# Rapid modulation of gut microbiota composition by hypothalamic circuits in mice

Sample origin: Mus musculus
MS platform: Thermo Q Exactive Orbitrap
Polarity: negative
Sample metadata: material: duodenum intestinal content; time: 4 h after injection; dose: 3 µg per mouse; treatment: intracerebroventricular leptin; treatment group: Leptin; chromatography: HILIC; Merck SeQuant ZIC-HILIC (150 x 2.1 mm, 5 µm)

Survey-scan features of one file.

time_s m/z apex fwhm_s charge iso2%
864 124.0416 3.7e4 90 - -
864 220.9627 3.3e4 74 - -
864 132.0678 3.3e4 22 - -
864 207.9999 3.2e4 45 - -
864 183.0556 2.5e4 22 - -
868 63.9925 6.2e4 42 - -
871 90.9805 3.3e5 32 - -
871 303.0834 8.4e4 237 - -
871 72.9932 7.2e4 96 - -
871 249.9423 6.8e4 154 - -
871 401.2911 4.1e4 35 - -
874 280.0353 1.1e5 35 - -
877 411.1302 7.2e5 16 1 -
877 594.1962 1.9e5 16 - -
877 122.9866 1.7e5 19 - -
877 274.0693 1.5e5 16 - -
877 133.0207 9.2e4 51 - -
877 78.9582 7.9e4 22 - -
877 137.0419 4.9e4 45 - -
877 229.0618 4.6e4 13 - -
877 670.8155 3.7e4 13 - -
880 273.0199 3.3e5 29 - -
880 317.0101 1.9e5 19 - -
880 218.0359 1.8e5 29 - -
880 479.1172 1.0e5 26 - -
880 428.1206 8.2e4 26 - -
880 310.9317 7.6e4 42 - -
880 507.1175 6.2e4 16 - -
880 272.0902 6.1e4 19 - -
880 78.9586 5.7e4 19 - -
880 662.1843 4.5e4 16 - -
880 453.3048 4.2e4 74 - -
880 401.1014 3.1e4 16 - -
880 157.0377 2.7e4 29 - -
880 177.0413 2.5e4 38 - -
884 220.0328 6.4e4 29 - -
884 255.0096 5.7e4 29 - -
884 259.0043 3.6e4 19 - -
887 71.0139 2.4e5 42 - -
887 296.9814 1.1e5 61 - -
887 426.2718 8.6e4 13 - -
887 306.0414 4.7e4 32 - -
887 113.0499 3.6e4 25 - -
890 267.1458 2.7e5 13 - -
890 155.0473 1.1e5 54 - -
890 182.9827 1.1e5 19 - -
890 313.0416 3.8e4 38 - -
890 134.0008 3.7e4 45 - -
890 114.0208 3.5e4 80 - -
890 107.9951 3.2e4 16 - -
890 255.2326 2.5e4 13 - -
893 146.9670 6.8e5 13 - -
893 245.0543 3.0e5 32 - -
893 129.9769 2.5e5 19 - -
893 253.1304 2.4e5 13 - -
893 296.0515 2.3e5 32 - -
893 364.0390 6.2e4 19 - -
893 320.1729 4.6e4 16 - -
893 312.9288 3.8e4 77 - -
893 267.9526 3.4e4 61 - -
893 144.0465 2.8e4 48 - -
896 354.1783 1.8e5 10 - -
899 280.0259 3.6e5 22 - -
899 182.9975 1.2e5 83 - -
899 229.9374 1.1e5 48 - -
899 348.0136 8.0e4 26 - -
899 246.9876 7.1e4 45 - -
899 88.9886 6.0e4 64 - -
899 247.9886 3.7e4 35 - -
903 98.9568 5.6e5 16 - -
903 377.9934 3.4e5 10 - -
903 314.8765 2.8e5 10 - -
903 237.8883 1.8e5 13 - -
903 112.9385 1.6e5 16 - -
903 159.9663 8.9e4 35 - -
903 232.8836 7.7e4 13 - -
903 238.8917 7.1e4 13 - -
903 233.9303 5.7e4 90 - -
903 103.0048 5.1e4 58 - -
903 126.9063 4.1e4 42 - -
903 233.9358 4.0e4 51 - -
903 186.9344 3.8e4 29 - -
906 174.9383 6.1e5 13 - -
906 164.9485 4.0e5 29 - -
906 90.9813 3.6e5 70 - -
906 336.8586 1.5e5 13 - -
906 124.9851 9.8e4 26 - -
906 218.9058 9.0e4 13 - -
906 284.8967 4.5e4 13 - -
906 188.9825 4.0e4 29 - -
906 173.0940 3.1e4 35 - -
906 243.0095 2.8e4 22 - -
909 132.8691 4.6e5 83 - -
909 187.9425 1.5e5 51 - -
909 232.9319 1.4e5 48 - -
909 292.1664 1.1e5 13 - -
909 191.0204 7.8e4 26 - -
909 216.9191 5.0e4 26 - -
909 116.9085 3.2e4 19 - -
912 181.9385 2.7e5 29 - -
912 134.8663 2.6e5 80 - -
912 136.8643 1.4e5 80 - -
912 154.9199 6.7e4 35 - -
912 132.0678 3.3e4 38 - -
915 175.0257 1.7e5 61 - -
915 286.1883 1.1e5 22 - -
915 186.9302 8.0e4 38 - -
915 151.0623 3.0e4 13 - -
919 248.9218 2.6e5 29 - -
919 90.9938 1.3e5 48 - -
919 155.0474 1.3e5 96 - -
919 241.8992 4.1e4 51 - -
919 254.9169 3.6e4 58 - -
919 82.9547 2.4e4 13 - -
922 91.0208 6.2e4 13 - -
922 445.0531 3.4e4 32 - -
925 91.0284 3.5e5 19 - -
925 317.1253 1.1e5 13 - -
925 164.9580 9.5e4 55 - -
925 484.1974 7.4e4 10 - -
925 153.0316 2.7e4 58 - -
928 68.9958 3.8e5 32 - -
928 182.9808 1.0e5 122 - -
928 254.0152 7.5e4 45 - -
928 61.9864 5.2e4 83 - -
928 99.0094 4.3e4 26 - -
928 136.0357 4.1e4 84 - -
928 141.8691 3.7e4 45 - -
928 134.0009 3.4e4 38 - -
928 224.0414 3.2e4 26 - -
928 129.0318 2.8e4 16 - -
928 143.0361 2.8e4 64 - -
931 90.9807 3.4e5 26 - -
931 258.1818 2.8e5 16 - -
931 114.9911 5.4e4 54 - -
931 354.1784 5.3e4 23 - -
935 88.0412 4.4e4 26 - -
938 182.9822 1.3e5 164 - -
938 182.9776 4.0e4 39 - -
938 102.0205 3.7e4 48 - -
938 136.9111 2.9e4 48 - -
941 189.8588 4.9e5 51 - -
941 91.0276 3.9e5 35 - -
941 182.9978 1.2e5 64 - -
941 159.8797 9.6e4 48 - -
941 185.8666 5.7e4 51 - -
941 138.0321 3.2e4 32 - -
941 182.9221 2.5e4 38 - -
944 162.8402 6.0e5 48 - -
944 214.8805 3.1e5 55 - -
944 226.9665 1.2e5 48 - -
944 381.1895 9.6e4 23 - -
944 235.9264 8.5e4 23 - -
944 137.0256 6.9e4 42 - -
944 170.8718 4.8e4 35 - -
944 197.8904 4.7e4 42 - -
944 294.9535 4.4e4 29 - -
944 185.0132 3.1e4 55 - -
948 253.1305 3.4e5 16 - -
948 118.9053 6.2e4 35 - -
948 161.8769 4.7e4 29 - -
948 243.9565 4.6e4 32 - -
948 125.0005 3.6e4 67 - -
948 160.8979 3.2e4 29 - -
948 209.9494 3.1e4 32 - -
948 136.0527 2.1e4 16 - -
951 90.9829 2.2e5 13 - -
951 192.9596 3.8e4 26 - -
951 208.9617 3.3e4 19 - -
954 160.8430 6.3e5 51 - -
954 164.8371 2.1e5 48 - -
954 175.9696 7.5e4 35 - -
954 248.9604 6.7e4 48 - -
954 345.2145 6.4e4 32 - -
954 130.9849 5.6e4 48 - -
954 84.9437 4.6e4 138 - -
954 326.9036 4.6e4 29 - -
954 148.9507 3.9e4 39 - -
954 188.8621 3.6e4 19 - -
954 172.8689 3.6e4 29 - -
954 203.0055 2.9e4 29 - -
954 514.2831 2.6e4 39 - -
957 208.9351 1.3e5 39 - -
957 160.9772 1.2e5 48 - -
957 159.9804 1.0e5 39 - -
957 216.8774 9.2e4 48 - -
957 539.2825 9.0e4 13 - -
957 191.8560 8.4e4 51 - -
957 312.9289 4.6e4 74 - -
957 84.0097 4.1e4 93 - -
957 132.9555 3.7e4 48 - -
957 147.9642 3.5e4 48 - -
957 255.2327 3.1e4 29 - -
957 158.9921 2.3e4 55 - -
960 235.9538 4.1e5 48 - -
960 258.1820 3.0e5 13 - -
960 180.9006 6.0e4 51 - -
960 152.9970 5.2e4 245 - -
960 126.9063 3.3e4 38 - -
960 173.0575 3.2e4 90 - -
